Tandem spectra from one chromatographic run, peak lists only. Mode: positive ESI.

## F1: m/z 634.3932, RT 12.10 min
161.0951 8
211.1162 4
223.1104 5
237.1621 6
247.1447 11
251.1008 4
251.1420 4
265.1578 25
267.1386 5
275.1449 8
283.1688 12
293.1519 43
294.1583 6
311.1625 100
312.1667 11
353.1745 9
361.2399 5
371.1818 11

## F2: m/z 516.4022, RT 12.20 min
109.1023 5
135.1188 4
191.1806 11
219.1737 5
233.1898 6
243.1207 15
313.2731 8
403.3353 8
421.3440 36
422.3455 5
439.3560 100
440.3590 16
481.3619 31
482.3713 4
498.3641 5
499.3780 68
500.3875 13
516.3989 11

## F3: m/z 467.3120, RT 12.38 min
85.1032 7
95.0842 5
139.1126 6
155.1412 33
223.1334 8
225.1245 4
229.0857 31
249.1631 5
253.1224 9
267.1736 14
271.1294 7
277.1566 9
295.1696 56
296.1684 6
313.1772 100
314.1819 15
449.3004 6
467.3135 35

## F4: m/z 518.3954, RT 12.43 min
109.0988 7
191.1808 9
201.1677 7
219.1701 8
227.1271 53
245.1354 26
255.2100 8
313.2711 30
423.3579 34
440.3574 20
441.3374 73
442.3355 10
442.3504 12
455.3418 14
483.3661 100
484.3654 13
500.3731 10
501.3873 12

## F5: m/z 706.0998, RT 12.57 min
95.0848 4
109.1004 7
149.1318 4
161.1314 5
163.1482 6
175.1477 5
187.1479 4
189.1642 4
191.1790 6
207.1737 6
217.1949 11
407.3667 12
408.3683 4
425.3770 32
426.3799 11
441.3731 100
442.3746 26
443.3792 4

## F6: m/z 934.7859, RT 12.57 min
109.0991 6
149.1316 4
163.1468 4
175.1477 4
191.1799 4
207.1737 5
217.1941 10
407.3634 11
425.3757 37
426.3782 9
441.3708 100
442.3748 26

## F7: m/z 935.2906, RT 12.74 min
229.1936 5
247.2056 10
259.2043 6
425.3773 52
426.3801 14
441.3742 100
442.3754 28

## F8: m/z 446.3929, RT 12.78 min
95.0848 4
157.1223 6
171.1016 5
189.1624 4
191.1770 16
203.1780 8
207.1734 5
411.3605 39
412.3577 11
429.3680 100
430.3759 22
446.3871 7

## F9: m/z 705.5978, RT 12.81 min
109.1003 4
191.1795 5
229.1940 9
241.1941 6
247.2050 13
259.2049 8
425.3768 39
426.3785 11
441.3717 100
442.3747 24
459.3804 5

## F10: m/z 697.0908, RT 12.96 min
135.1151 5
149.1323 5
151.1481 5
161.1308 5
191.1782 12
203.1773 5
215.1791 5
217.1954 5
229.1941 5
241.1944 4
259.2369 5
423.3595 45
424.3623 14
425.3733 6
441.3713 100
442.3725 36
458.3987 10
459.3872 12

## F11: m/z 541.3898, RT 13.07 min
109.1006 11
187.1472 4
217.1560 6
217.1953 6
355.2146 4
403.3328 8
421.3436 100
422.3465 18
481.3642 42
482.3685 8
541.3898 34

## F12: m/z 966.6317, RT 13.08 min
163.0590 6
229.1409 10
243.2138 8
261.2206 30
269.1743 11
313.2717 100
314.2758 9
335.2580 37
351.2541 10
373.1829 7
467.3673 25
468.3697 5
507.4023 24
508.4101 5
573.4788 11
589.4816 7
591.4952 52
592.4982 11

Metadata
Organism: Euphorbia abdelkuri
Acquired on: maXis
Preparation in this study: Frozen whole plants ground, extracted with ethyl acetate then acetonitrile under sonication, redissolved at 10 mg/ml in methanol/acetonitrile 3:7 with ammonium formate; qTOF maXis II, ESI positive, reverse phase C18.
Material: whole plant, pooled specimens
Method: LC-MS/MS reverse phase C18, ESI positive, qTOF maXis II
Extract: ethyl acetate then acetonitrile
Setting: botanical garden greenhouse
Dataset: Metabolomic profiles of 43 Euphorbia species
Accession: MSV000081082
